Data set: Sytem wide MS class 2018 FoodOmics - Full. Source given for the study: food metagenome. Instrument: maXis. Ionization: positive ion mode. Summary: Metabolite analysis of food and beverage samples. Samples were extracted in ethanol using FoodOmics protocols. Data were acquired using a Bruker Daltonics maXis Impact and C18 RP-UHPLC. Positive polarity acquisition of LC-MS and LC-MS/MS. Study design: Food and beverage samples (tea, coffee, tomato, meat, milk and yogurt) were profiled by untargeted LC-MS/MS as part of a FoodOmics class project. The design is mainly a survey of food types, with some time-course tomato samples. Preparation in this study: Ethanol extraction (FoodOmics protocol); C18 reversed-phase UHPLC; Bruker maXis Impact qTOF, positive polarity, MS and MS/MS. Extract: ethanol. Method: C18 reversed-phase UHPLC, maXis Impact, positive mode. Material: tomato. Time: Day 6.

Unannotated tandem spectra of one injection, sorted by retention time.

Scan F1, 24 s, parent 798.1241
m/e        Abundance
=====================
160.076    999
161.080    135
177.103    171
622.029    212
623.034    30

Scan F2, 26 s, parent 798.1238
m/e        Abundance
=====================
160.076    999
161.079    115
177.103    163
622.029    216

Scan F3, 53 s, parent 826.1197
m/e        Abundance
=====================
188.071    270
189.075    31
205.097    120
622.028    999
623.032    166

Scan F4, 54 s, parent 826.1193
m/e        Abundance
=====================
188.071    320
189.074    40
205.098    119
622.029    999
623.032    165

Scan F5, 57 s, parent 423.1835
m/e        Abundance
=====================
261.130    100
423.185    999

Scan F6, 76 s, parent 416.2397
m/e        Abundance
=====================
95.060     99
112.089    231
113.088    36
236.176    151
254.186    999
255.192    170

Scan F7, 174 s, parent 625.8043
m/e        Abundance
=====================
393.969    38
475.994    32
477.988    41
540.006    110
541.009    82
559.017    40
622.027    483
623.031    999
624.033    173

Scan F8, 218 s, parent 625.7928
m/e        Abundance
=====================
393.970    51
413.977    38
457.206    32
475.992    38
477.989    71
535.761    111
536.265    59
540.007    106
541.009    88
558.018    35
559.020    35
622.029    519
623.033    999
624.033    184

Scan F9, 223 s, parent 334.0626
m/e        Abundance
=====================
273.038    186
300.985    151
303.052    999
304.060    197

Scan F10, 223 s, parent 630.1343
m/e        Abundance
=====================
129.057    108
219.018    176
303.050    999
304.055    185
324.024    112
325.031    134
331.100    772
334.062    259
377.019    218
395.030    350
419.028    157
476.082    118
485.044    98
503.051    177

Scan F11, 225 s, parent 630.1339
m/e        Abundance
=====================
85.030     117
219.017    102
303.051    999
304.051    210
325.031    155
331.101    614
334.064    132
377.020    227
395.029    191
419.023    132
430.334    117
503.050    106
536.263    101
617.797    119

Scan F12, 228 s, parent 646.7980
m/e        Abundance
=====================
135.082    388
149.096    327
255.212    186
273.224    227
457.206    999
457.710    503
512.242    297
512.745    228
526.756    320
527.258    251
542.255    198
542.757    214
556.768    363
557.271    252

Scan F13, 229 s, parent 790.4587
m/e        Abundance
=====================
255.210    158
435.274    194
436.271    48
592.384    798
593.385    254
594.395    62
610.393    128
611.400    51
754.437    507
755.439    257
756.439    89
772.448    999
773.454    453
774.455    128

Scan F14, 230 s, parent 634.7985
m/e        Abundance
=====================
145.049    73
457.207    373
457.706    263
458.209    71
535.761    999
536.263    548
536.762    268
544.765    69
592.381    128
616.788    162
617.294    124
625.793    234
626.295    173
633.142    128

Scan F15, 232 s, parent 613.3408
m/e        Abundance
=====================
85.031     25
137.059    24
163.039    59
255.212    92
273.222    41
303.050    552
304.053    111
435.278    30
436.273    29
592.384    224
593.384    129
610.397    79
611.399    53
613.341    999

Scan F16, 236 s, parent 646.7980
m/e        Abundance
=====================
135.081    304
149.098    209
273.224    175
457.206    999
457.707    499
458.208    153
512.239    206
512.749    124
526.756    426
527.255    273
542.254    186
542.755    181
556.768    438
557.267    327

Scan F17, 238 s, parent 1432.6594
m/e        Abundance
=====================
163.060    12
412.323    12
430.337    11
472.340    13
1030.517   15
1048.536   19
1049.537   12
1090.537   23
1091.552   14
1108.557   16
1372.637   77
1373.643   39
1374.644   16
1432.658   999

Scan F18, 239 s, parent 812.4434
m/e        Abundance
=====================
543.333    120
572.359    274
573.361    110
574.373    294
590.370    330
591.372    138
592.385    278
632.380    169
634.393    156
752.421    873
753.428    401
754.438    999
755.441    353
812.443    905

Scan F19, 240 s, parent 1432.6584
m/e        Abundance
=====================
814.467    37
1030.524   43
1048.541   37
1090.537   54
1210.584   139
1211.590   133
1212.596   40
1270.608   999
1271.606   470
1272.612   197
1273.611   51
1372.646   65
1373.637   52
1432.652   534

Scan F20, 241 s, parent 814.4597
m/e        Abundance
=====================
255.211    67
435.275    70
545.349    93
574.375    237
575.378    92
592.385    238
593.388    88
634.396    131
635.399    58
652.406    58
754.438    847
755.442    398
756.445    103
814.459    999

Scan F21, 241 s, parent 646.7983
m/e        Abundance
=====================
457.206    425
457.708    196
526.756    529
527.258    295
535.761    999
536.263    659
536.765    233
556.767    148
565.772    302
566.273    188
592.384    320
616.787    538
617.290    349
646.798    510

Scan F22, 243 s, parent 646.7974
m/e        Abundance
=====================
457.207    390
457.709    196
526.756    450
527.258    259
535.760    999
536.263    568
536.765    200
556.767    142
565.771    262
566.274    146
592.384    203
616.788    476
617.289    315
646.798    434

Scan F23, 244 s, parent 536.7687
m/e        Abundance
=====================
145.050    149
161.133    219
255.210    207
273.222    165
414.337    322
432.347    215
457.206    999
457.708    578
458.209    154
526.755    97
527.764    879
528.265    585
528.768    185
536.769    242

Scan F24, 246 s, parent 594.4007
m/e        Abundance
=====================
149.092    37
161.132    109
255.211    311
256.217    106
273.223    74
435.275    218
436.275    73
547.359    41
574.374    98
576.390    999
577.394    444
578.392    92
592.384    119
594.400    585

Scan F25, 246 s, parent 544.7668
m/e        Abundance
=====================
161.133    101
255.211    54
430.331    90
448.344    52
457.207    551
457.708    292
458.209    72
527.763    83
528.263    50
535.761    999
536.263    646
536.764    232
537.264    44
544.767    79

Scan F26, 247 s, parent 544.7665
m/e        Abundance
=====================
145.050    100
161.132    104
255.209    132
430.330    95
457.204    755
457.710    249
458.202    129
526.751    84
527.759    215
535.760    999
536.261    712
536.762    286
537.261    93
544.764    66

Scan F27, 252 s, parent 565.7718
m/e        Abundance
=====================
121.066    72
161.133    66
457.206    414
457.709    234
512.243    103
512.744    64
526.756    388
527.257    269
527.759    105
535.761    999
536.263    635
536.764    208
556.766    95
565.771    275

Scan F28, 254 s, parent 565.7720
m/e        Abundance
=====================
121.066    80
161.132    76
457.205    449
457.707    231
458.209    82
512.240    88
526.755    384
527.258    208
527.760    92
535.761    999
536.263    596
536.763    156
556.765    94
565.771    184

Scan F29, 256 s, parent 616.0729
m/e        Abundance
=====================
115.041    204
145.048    477
147.045    232
163.061    594
234.987    181
345.006    895
363.015    999
364.023    188
387.017    777
399.016    217
429.022    242
453.021    183
489.050    374
540.013    458

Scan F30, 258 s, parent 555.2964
m/e        Abundance
=====================
131.087    82
145.053    108
149.096    91
161.135    81
273.216    90
414.337    99
426.129    82
457.207    486
457.708    121
474.359    87
519.250    121
527.763    999
528.265    383
528.773    87

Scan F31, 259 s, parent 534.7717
m/e        Abundance
=====================
134.095    38
136.114    34
140.109    89
161.133    61
457.205    145
457.707    59
458.208    40
524.765    42
525.767    109
526.267    71
526.758    143
527.260    87
527.758    41
534.771    999

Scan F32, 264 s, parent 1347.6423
m/e        Abundance
=====================
163.060    37
295.102    62
325.116    36
401.340    48
415.321    999
416.325    281
417.333    85
577.374    116
578.380    42

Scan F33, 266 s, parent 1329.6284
m/e        Abundance
=====================
145.051    109
163.061    199
273.222    72
295.102    246
325.113    172
397.310    91
399.326    168
415.321    498
416.326    145
417.336    999
418.340    251
577.376    134
579.389    373
580.394    166

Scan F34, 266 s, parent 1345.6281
m/e        Abundance
=====================
163.061    47
295.108    52
325.117    32
401.337    45
415.321    999
416.325    273
417.335    124
577.369    75
579.384    44
739.420    31

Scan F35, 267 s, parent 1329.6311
m/e        Abundance
=====================
145.050    115
163.061    212
259.082    67
295.103    238
325.112    138
397.310    71
399.326    144
415.319    208
416.323    82
417.337    999
418.339    270
577.375    77
579.391    392
580.393    140

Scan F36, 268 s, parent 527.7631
m/e        Abundance
=====================
84.082     19
133.101    23
149.097    24
253.195    21
414.336    64
415.334    15
461.737    23
462.245    30
479.134    17
518.752    42
519.253    22
527.764    999

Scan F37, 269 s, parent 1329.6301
m/e        Abundance
=====================
163.061    307
241.072    61
259.080    94
295.106    237
325.114    184
397.301    74
399.328    150
415.322    188
416.327    107
417.336    999
418.340    323
577.373    80
579.390    411
580.397    107

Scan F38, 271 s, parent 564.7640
m/e        Abundance
=====================
255.211    557
256.214    211
277.000    210
279.038    240
363.059    273
379.034    202
423.080    999
424.086    310
439.054    294
441.091    703
442.095    213
543.759    317
561.757    218
564.767    276

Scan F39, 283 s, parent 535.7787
m/e        Abundance
=====================
111.081    19
127.040    19
138.130    27
145.052    28
161.132    44
430.365    43
457.204    48
457.710    50
469.758    25
526.773    139
527.275    61
527.772    56
535.779    999

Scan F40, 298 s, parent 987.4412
m/e        Abundance
=====================
622.027    83
987.441    999

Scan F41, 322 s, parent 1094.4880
m/e        Abundance
=====================
86.099     607
116.072    999
136.076    510
143.118    335
171.112    130
187.145    345
215.139    109
216.100    75
229.156    490
244.092    76
254.153    87
272.163    131
1064.467   97
1092.729   215

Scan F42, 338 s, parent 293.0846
m/e        Abundance
=====================
109.030    284
111.047    38
121.042    230
156.996    999
158.001    31
251.037    313
252.039    62
293.082    109

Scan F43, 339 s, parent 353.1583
m/e        Abundance
=====================
156.995    276
186.066    96
250.991    51
251.039    119
279.017    83
288.021    999
288.222    50
289.017    127
293.086    293
297.026    228

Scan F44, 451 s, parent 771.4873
m/e        Abundance
=====================
771.486    999

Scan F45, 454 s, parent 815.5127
m/e        Abundance
=====================
815.513    999

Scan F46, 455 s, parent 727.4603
m/e        Abundance
=====================
727.460    999

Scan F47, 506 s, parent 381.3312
m/e        Abundance
=====================
111.037    111
127.035    46
129.048    355
130.050    94
131.029    75
145.040    127
347.288    66
363.320    150
365.300    64
381.330    999

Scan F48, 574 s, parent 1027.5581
m/e        Abundance
=====================
333.152    129
334.155    60
551.234    60
552.235    45
667.399    54
829.459    48
830.455    53
959.568    999
960.576    537
961.571    163
992.529    46

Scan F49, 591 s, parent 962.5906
m/e        Abundance
=====================
226.954    23
681.348    37
682.358    34
683.359    63
684.363    31
962.591    999

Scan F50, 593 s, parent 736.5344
m/e        Abundance
=====================
482.312    7
736.534    999

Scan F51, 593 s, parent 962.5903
m/e        Abundance
=====================
681.344    69
682.347    25
683.362    61
684.368    30
736.532    37
737.532    13
799.535    15
962.592    999

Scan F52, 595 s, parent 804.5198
m/e        Abundance
=====================
736.533    999
737.538    463
738.540    105

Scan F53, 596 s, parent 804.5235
m/e        Abundance
=====================
736.534    999
737.537    546
738.538    107
739.532    39
758.519    38

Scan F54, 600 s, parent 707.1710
m/e        Abundance
=====================
704.619    39
707.168    999

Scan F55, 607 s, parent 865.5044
m/e        Abundance
=====================
519.293    92
559.288    40
797.517    999
798.522    560
799.524    140
800.523    38

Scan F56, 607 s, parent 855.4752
m/e        Abundance
=====================
519.293    122
797.519    999
798.519    519
799.520    117
800.524    30

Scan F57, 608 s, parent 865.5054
m/e        Abundance
=====================
519.293    76
559.291    34
797.519    999
798.520    544
799.527    141

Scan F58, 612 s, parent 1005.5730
m/e        Abundance
=====================
937.588    999
938.586    612
939.591    186
940.593    63

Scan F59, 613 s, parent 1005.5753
m/e        Abundance
=====================
937.500    43
937.586    999
938.591    722
939.593    153
940.602    68

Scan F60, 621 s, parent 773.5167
m/e        Abundance
=====================
184.071    55
226.949    56
317.875    48
495.289    103
496.291    58
519.294    62
520.294    47
773.519    999

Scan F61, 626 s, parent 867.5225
m/e        Abundance
=====================
519.292    58
521.308    59
799.533    999
800.536    565
801.540    133

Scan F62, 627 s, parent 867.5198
m/e        Abundance
=====================
519.294    76
520.306    53
521.297    59
559.291    34
799.425    36
799.533    999
800.539    628
801.538    179
802.548    41
822.524    32

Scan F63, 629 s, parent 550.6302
m/e        Abundance
=====================
151.004    43
158.965    49
550.630    999

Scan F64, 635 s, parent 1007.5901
m/e        Abundance
=====================
939.601    999
940.604    521
941.614    196

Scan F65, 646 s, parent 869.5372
m/e        Abundance
=====================
521.309    112
561.298    31
801.551    999
802.551    548
803.554    148
823.531    37

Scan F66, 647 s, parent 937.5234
m/e        Abundance
=====================
226.954    49
521.306    65
801.550    999
802.554    519
803.560    190
804.569    76

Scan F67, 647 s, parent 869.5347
m/e        Abundance
=====================
521.302    91
522.311    39
801.550    999
802.554    672
803.559    141
823.534    37
824.529    34

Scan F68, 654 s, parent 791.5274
m/e        Abundance
=====================
216.924    64
226.949    107
317.876    77
511.283    99
535.289    121
536.289    54
789.552    49
791.526    999

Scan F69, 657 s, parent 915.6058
m/e        Abundance
=====================
226.952    52
659.373    98
915.604    999

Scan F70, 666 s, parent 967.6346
m/e        Abundance
=====================
226.953    53
683.361    40
777.544    73
967.632    999

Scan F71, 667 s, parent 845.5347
m/e        Abundance
=====================
200.950    42
216.924    35
226.952    54
497.304    44
521.310    113
522.313    36
537.304    40
777.550    999
778.553    599
779.561    148
780.547    55
799.538    37
800.536    31

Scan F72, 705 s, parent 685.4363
m/e        Abundance
=====================
685.436    999

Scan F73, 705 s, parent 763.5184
m/e        Abundance
=====================
90.979     50
101.072    999
216.920    50
218.923    50
226.954    108
317.879    60
325.214    57
487.216    71

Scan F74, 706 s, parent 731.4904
m/e        Abundance
=====================
69.049     47
158.964    78
226.951    101
504.928    44
686.441    323
687.441    999
688.450    264
689.459    49

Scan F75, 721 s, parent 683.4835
m/e        Abundance
=====================
195.973    45
216.925    45
217.952    63
226.953    79
317.881    72
368.951    68
476.932    76
559.521    52
615.494    999
616.499    403
617.499    77
680.547    44

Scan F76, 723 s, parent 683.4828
m/e        Abundance
=====================
359.258    31
615.495    999
616.498    451
617.503    92

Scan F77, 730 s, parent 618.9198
m/e        Abundance
=====================
295.895    102
368.953    140
393.966    152
413.976    125
415.978    121
475.988    164
477.991    272
540.008    752
558.016    353
615.581    999
616.586    839

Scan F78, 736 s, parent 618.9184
m/e        Abundance
=====================
351.965    148
368.947    226
393.966    185
408.939    124
415.969    140
475.996    285
477.994    403
540.007    719
558.016    415
615.580    999
616.581    830

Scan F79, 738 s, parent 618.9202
m/e        Abundance
=====================
195.973    122
368.954    136
475.999    134
477.997    326
540.009    635
558.016    153
615.580    999
616.578    495

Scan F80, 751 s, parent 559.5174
m/e        Abundance
=====================
559.411    57
559.517    999

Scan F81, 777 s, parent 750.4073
m/e        Abundance
=====================
317.876    34
368.947    33
436.943    46
476.933    33
544.914    39
709.381    999
710.381    502
711.379    552
712.385    202
713.383    41

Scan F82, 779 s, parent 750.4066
m/e        Abundance
=====================
709.380    999
710.385    496
711.378    493
712.385    136
713.391    34

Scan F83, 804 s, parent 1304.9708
m/e        Abundance
=====================
622.026    33
683.951    44
701.962    999
702.966    87
703.958    380
704.992    34
711.957    94
713.958    48
1304.974   180

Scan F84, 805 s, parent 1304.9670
m/e        Abundance
=====================
701.960    999
702.965    140
703.959    512
704.966    52
711.957    84
713.955    58
1304.966   60

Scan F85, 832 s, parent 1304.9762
m/e        Abundance
=====================
622.023    61
701.961    999
702.961    145
703.961    480
711.962    117
713.946    55
